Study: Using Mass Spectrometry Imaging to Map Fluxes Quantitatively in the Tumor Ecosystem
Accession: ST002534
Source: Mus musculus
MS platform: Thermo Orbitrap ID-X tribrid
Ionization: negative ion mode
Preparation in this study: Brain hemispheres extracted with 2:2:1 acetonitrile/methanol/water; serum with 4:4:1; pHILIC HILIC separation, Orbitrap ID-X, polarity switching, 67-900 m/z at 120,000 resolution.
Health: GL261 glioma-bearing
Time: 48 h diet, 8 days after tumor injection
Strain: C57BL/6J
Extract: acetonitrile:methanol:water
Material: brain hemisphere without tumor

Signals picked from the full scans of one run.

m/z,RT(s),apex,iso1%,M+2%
874.101,363,3.8e3,-,-
124.020,363,3.6e3,-,-
736.051,363,2.5e3,-,-
124.028,363,1.7e3,-,-
106.981,364,3.0e4,-,-
624.069,364,3.0e4,-,-
125.004,364,2.3e4,-,-
474.082,364,1.9e4,-,-
749.084,364,1.9e4,-,-
475.086,364,1.9e4,-,-
596.088,364,1.8e4,38,22
477.089,364,1.4e4,-,-
721.103,364,1.4e4,-,-
236.000,364,1.0e4,-,-
134.047,364,9.7e3,-,-
721.092,364,9.1e3,-,-
167.997,364,7.4e3,-,-
163.051,364,7.1e3,-,-
626.065,364,7.0e3,-,-
93.973,364,5.9e3,-,-
149.986,364,5.9e3,-,-
751.080,364,5.7e3,-,-
625.064,364,4.0e3,-,-
693.122,364,3.6e3,-,-
86.514,364,2.7e3,-,-
521.036,364,2.4e3,-,-
463.067,364,2.1e3,-,-
124.422,364,2.0e3,-,-
135.045,364,1.8e3,-,-
76.969,366,2.9e4,-,-
171.006,366,2.5e4,14,-
472.073,366,2.4e4,-,-
354.083,366,2.1e4,27,-
165.059,366,1.4e4,-,-
601.104,366,8.5e3,46,-
124.000,366,7.7e3,-,-
124.013,366,7.5e3,-,-
164.000,366,6.6e3,-,-
479.095,366,5.9e3,-,-
123.994,366,2.2e3,-,-
124.092,366,1.9e3,-,-
143.915,366,1.8e3,-,-
124.024,366,1.7e3,-,-
162.049,368,2.4e4,-,-
505.108,368,1.6e4,-,-
384.121,368,1.5e4,-,-
124.016,368,5.3e3,-,-
123.997,368,4.9e3,-,-
256.096,369,2.9e4,-,-
174.016,369,2.1e4,-,-
435.105,369,2.0e4,-,-
147.030,369,1.9e4,-,-
197.022,369,1.7e4,-,-
125.004,369,1.6e4,-,-
167.066,369,1.3e4,-,-
164.055,369,1.2e4,-,-
166.062,369,6.9e3,-,-
302.101,369,6.7e3,-,-
305.111,369,3.3e3,-,-
436.109,371,3.2e4,38,-
165.059,371,2.2e4,-,-
434.102,371,2.1e4,-,-
321.106,371,2.1e4,-,-
255.077,371,1.3e4,-,-
259.106,371,1.3e4,-,-
433.098,371,1.2e4,-,-
200.032,371,7.7e3,-,-
242.080,371,7.7e3,-,-
277.059,371,7.3e3,-,-
131.059,373,2.7e4,-,-
283.114,373,2.6e4,-,-
390.175,373,2.6e4,-,-
152.534,373,2.5e4,-,-
307.074,373,2.3e4,-,-
431.092,373,2.1e4,46,-
306.069,373,1.8e4,-,-
573.231,373,1.8e4,-,-
309.076,373,1.6e4,-,-
568.215,373,1.3e4,50,-
219.070,373,1.2e4,-,-
209.030,373,1.1e4,-,-
272.089,373,1.1e4,-,-
125.900,373,1.1e4,-,-
145.014,373,1.0e4,-,-
220.074,373,1.0e4,-,-
218.067,373,9.9e3,-,-
275.099,373,9.6e3,-,-
87.009,373,9.3e3,-,-
155.545,373,9.3e3,-,-
89.037,373,8.2e3,-,-
152.044,373,7.5e3,-,-
221.077,373,6.4e3,-,-
125.899,373,6.2e3,-,-
278.109,373,5.9e3,-,-
97.028,373,5.9e3,-,-
77.773,373,4.0e3,-,-
620.183,373,4.0e3,-,-
125.018,373,3.6e3,-,-
145.051,373,3.5e3,-,-
101.061,373,3.3e3,-,-
222.080,373,2.8e3,-,-
191.056,373,2.8e3,-,-
219.051,373,2.1e3,-,-
155.043,375,2.6e4,-,-
103.059,375,2.5e4,-,-
154.039,375,2.2e4,-,-
88.042,375,2.2e4,-,-
193.073,375,2.1e4,-,-
154.541,375,2.0e4,-,-
88.043,375,1.9e4,-,-
88.039,375,1.9e4,-,-
123.902,375,1.6e4,-,-
191.066,375,1.4e4,-,-
277.106,375,1.3e4,-,-
571.225,375,1.1e4,-,-
88.043,375,1.1e4,-,-
315.096,375,1.0e4,-,-
131.045,375,9.6e3,-,-
153.036,375,9.6e3,-,-
276.102,375,8.7e3,-,-
105.936,375,8.3e3,-,-
77.970,375,7.1e3,-,-
156.046,375,7.0e3,-,-
570.222,375,6.2e3,-,-
274.096,375,6.2e3,-,-
133.072,375,6.1e3,-,-
134.047,375,5.8e3,-,-
316.110,375,4.7e3,-,-
117.019,375,4.0e3,-,-
155.002,375,3.6e3,-,-
293.083,375,2.6e3,-,-
77.523,375,2.2e3,-,-
190.063,376,3.6e4,-,-
192.070,376,3.3e4,-,-
311.085,376,2.9e4,-,-
194.076,376,2.6e4,-,-
310.082,376,1.8e4,-,-
112.985,376,1.7e4,-,-
153.538,376,1.4e4,-,-
410.192,376,9.9e3,-,-
618.177,376,5.6e3,-,-
802.397,376,5.4e3,-,-
107.934,376,4.6e3,-,-
159.030,376,2.9e3,-,-
105.044,376,2.2e3,-,-
104.063,378,3.5e4,-,-
409.189,378,1.3e4,-,-
793.172,378,1.1e4,-,-
621.188,378,3.5e3,-,-
97.041,378,2.0e3,-,-
188.056,380,3.6e4,-,-
177.031,380,2.0e4,-,-
176.028,380,2.0e4,-,-
178.035,380,1.8e4,-,-
408.185,380,1.7e4,-,-
180.041,380,1.2e4,-,-
181.045,380,1.1e4,-,-
108.012,380,8.3e3,-,-
798.189,380,8.0e3,-,-
92.022,380,6.2e3,-,-
121.041,380,6.1e3,-,-
92.025,380,5.6e3,-,-
149.083,380,5.5e3,-,-
670.130,380,5.2e3,-,-
150.086,380,4.9e3,-,-
540.258,380,4.0e3,-,-
299.097,380,3.5e3,-,-
148.080,380,3.0e3,-,-
143.108,380,2.8e3,-,-
143.035,380,2.7e3,-,-
71.014,380,2.6e3,-,-
96.009,380,2.1e3,-,-
662.102,381,3.0e4,33,20
667.119,381,2.8e4,34,26
145.061,381,2.4e4,-,-
132.049,381,2.3e4,-,-
175.025,381,2.3e4,-,-
147.043,381,1.9e4,-,-
179.038,381,1.7e4,-,-
133.052,381,1.3e4,-,-
169.031,381,1.2e4,-,-
147.055,381,1.2e4,-,-
75.962,381,1.1e4,-,-
814.172,381,1.1e4,-,-
147.054,381,1.0e4,-,-
665.112,381,9.0e3,-,-
810.160,381,8.8e3,-,-
293.176,381,8.5e3,-,-
170.034,381,8.1e3,-,-
131.026,381,7.9e3,-,-
809.155,381,7.7e3,-,-
672.137,381,7.6e3,-,-
816.178,381,7.3e3,-,-
78.967,381,7.0e3,-,-
173.009,381,5.6e3,-,-
147.076,381,5.4e3,-,-
93.019,381,5.4e3,-,-
281.249,381,3.9e3,-,-
73.021,381,3.7e3,-,-
147.059,381,3.5e3,-,-
94.983,381,3.2e3,-,-
133.014,381,2.8e3,-,-
540.054,381,2.7e3,-,-
114.936,381,2.2e3,-,-
128.034,383,3.3e4,-,-
316.084,383,3.3e4,-,-
317.088,383,3.2e4,-,-
102.055,383,2.5e4,-,-
173.495,383,2.4e4,-,-
147.030,383,2.2e4,-,-
318.091,383,2.1e4,-,-
168.028,383,1.6e4,-,-
315.081,383,1.5e4,-,-
96.977,383,1.5e4,-,-
319.094,383,1.0e4,-,-
231.062,383,9.2e3,-,-
172.958,383,6.6e3,-,-
189.040,383,6.3e3,-,-
146.062,383,6.2e3,-,-
146.037,383,6.2e3,-,-
320.097,383,6.1e3,-,-
130.023,383,5.8e3,-,-
253.130,383,5.3e3,-,-
151.043,383,4.4e3,-,-
253.217,383,4.1e3,-,-
333.075,383,3.6e3,-,-
131.046,385,3.1e4,-,-
127.051,385,1.6e4,-,-
129.057,385,6.1e3,-,-
149.074,386,3.1e4,-,-
132.029,386,2.1e4,-,-
152.046,386,1.2e4,-,-
149.036,386,6.7e3,-,-
154.947,386,4.0e3,-,-
130.087,386,3.9e3,-,-
109.040,386,1.9e3,-,-
130.050,388,2.3e4,-,-
134.064,388,1.8e4,-,-
96.969,388,1.7e4,-,-
80.975,388,2.4e3,-,-
147.062,390,4.3e3,-,-
101.072,390,1.9e3,-,-
129.058,392,3.6e4,-,-
173.494,393,3.7e4,-,-
93.001,393,2.9e4,-,-
174.957,393,2.8e4,-,-
150.078,393,2.5e4,-,-
95.980,393,2.5e4,-,-
117.057,393,2.5e4,-,-
101.024,393,2.5e4,-,-
159.040,393,2.3e4,-,-
381.104,393,2.1e4,-,-
378.094,393,1.7e4,-,-
383.111,393,1.2e4,-,-
293.176,393,1.1e4,-,-
78.967,393,8.6e3,-,-
180.074,393,8.3e3,-,-
114.047,393,7.6e3,-,-
73.021,393,5.3e3,-,-
162.050,395,3.4e4,-,-
283.264,395,3.2e4,-,-
119.017,395,3.1e4,-,-
133.032,395,2.6e4,-,-
351.096,395,2.5e4,-,-
536.169,395,2.3e4,-,-
126.905,395,2.2e4,-,-
540.182,395,2.1e4,-,-
379.098,395,2.1e4,-,-
116.026,395,2.0e4,-,-
166.054,395,2.0e4,-,-
116.007,395,1.9e4,-,-
382.108,395,1.9e4,-,-
160.044,395,1.8e4,-,-
380.101,395,1.7e4,-,-
202.043,395,1.7e4,-,-
117.010,395,1.6e4,-,-
115.050,395,1.6e4,-,-
228.064,395,1.5e4,-,-
374.081,395,1.5e4,-,-
161.046,395,1.4e4,-,-
74.991,395,1.4e4,-,-
375.084,395,1.3e4,-,-
544.195,395,1.1e4,-,-
116.072,395,8.7e3,-,-
281.249,395,8.6e3,-,-
113.044,395,8.2e3,-,-
168.043,395,7.2e3,-,-
99.020,395,6.1e3,-,-
107.934,395,5.6e3,-,-
148.040,395,5.3e3,-,-
180.068,397,3.5e4,-,-
377.091,397,3.4e4,-,-
117.030,397,3.4e4,-,-
175.038,397,3.0e4,-,-
156.030,397,2.8e4,-,-
115.004,397,2.3e4,-,-
541.186,397,2.3e4,-,-
537.172,397,2.3e4,-,-
90.028,397,2.2e4,-,-
116.054,397,2.0e4,-,-
156.946,397,2.0e4,-,-
174.049,397,1.9e4,-,-
115.023,397,1.8e4,-,-
196.023,397,1.6e4,-,-
376.088,397,1.3e4,-,-
106.070,397,1.2e4,-,-
75.009,397,1.2e4,-,-
83.025,397,1.2e4,-,-
270.813,397,1.1e4,-,-
77.970,397,1.0e4,-,-
158.037,397,1.0e4,-,-
178.063,397,1.0e4,-,-
157.123,397,1.0e4,-,-
371.071,397,9.7e3,-,-
142.051,397,9.6e3,-,-
125.899,397,8.5e3,-,-
335.081,397,7.0e3,-,-
115.040,397,6.8e3,-,-
78.958,398,3.2e4,-,-
102.055,398,2.8e4,-,-
118.014,398,2.1e4,-,-
112.986,398,1.7e4,-,-
112.040,398,1.7e4,-,-
131.035,398,1.2e4,-,-
74.024,398,1.0e4,-,-
92.022,398,1.0e4,-,-
309.087,398,8.9e3,-,-
237.125,398,7.6e3,-,-
122.985,398,6.2e3,-,-
201.039,398,5.9e3,-,-
93.001,402,1.7e4,-,-
96.978,402,1.4e4,-,-
104.035,402,1.4e4,-,-
90.028,402,1.1e4,-,-
225.027,402,8.9e3,-,-
123.902,402,7.4e3,-,-
98.025,402,6.4e3,-,-
87.009,402,6.2e3,-,-
121.029,402,4.1e3,-,-
87.004,402,3.2e3,-,-
87.045,402,3.1e3,-,-
155.015,402,2.7e3,-,-
766.109,404,3.7e4,25,10
382.550,404,3.3e4,-,-
177.041,404,2.3e4,-,-
75.962,404,1.1e4,-,-
385.059,404,1.1e4,-,-
73.029,404,1.1e4,-,-
207.051,404,1.0e4,-,-
224.023,404,8.9e3,-,-
154.947,404,8.4e3,-,-
254.698,404,8.0e3,-,-
166.029,404,7.3e3,-,-
154.012,404,5.7e3,-,-
100.986,404,5.1e3,-,-
386.062,404,4.8e3,-,-
770.121,404,4.7e3,-,-
129.019,404,4.7e3,-,-
346.056,404,4.2e3,-,-
96.985,404,4.0e3,-,-
159.030,404,2.2e3,-,-
174.017,405,2.0e4,-,-
121.033,405,9.4e3,-,-
79.957,405,9.1e3,-,-
130.062,405,9.0e3,-,-
91.031,405,6.8e3,-,-
99.009,405,6.2e3,-,-
118.918,405,3.2e3,-,-
117.929,405,3.1e3,-,-
118.051,405,2.7e3,-,-
149.056,405,2.6e3,-,-
74.033,407,1.0e4,-,-
332.059,407,7.8e3,-,-
76.031,407,7.4e3,-,-
163.023,407,5.3e3,-,-
75.036,407,4.4e3,-,-
230.023,407,4.0e3,-,-
140.012,407,3.8e3,-,-
205.036,407,3.3e3,-,-
152.996,407,3.1e3,-,-
91.040,407,2.9e3,-,-
189.040,407,2.6e3,-,-
101.061,407,2.4e3,-,-
93.009,407,1.9e3,-,-
194.906,409,1.6e4,-,-
331.056,409,8.2e3,-,-
329.048,409,7.5e3,-,-
327.042,409,6.8e3,-,-
328.046,409,6.7e3,-,-
330.052,409,6.7e3,-,-
326.039,409,5.4e3,-,-
236.031,409,4.8e3,-,-
195.906,409,2.9e3,-,-
135.030,409,2.6e3,-,-
219.051,409,2.5e3,-,-
388.014,409,2.0e3,-,-
124.040,409,1.7e3,-,-
129.056,409,1.7e3,-,-
93.001,411,2.2e4,-,-
214.044,411,8.9e3,-,-
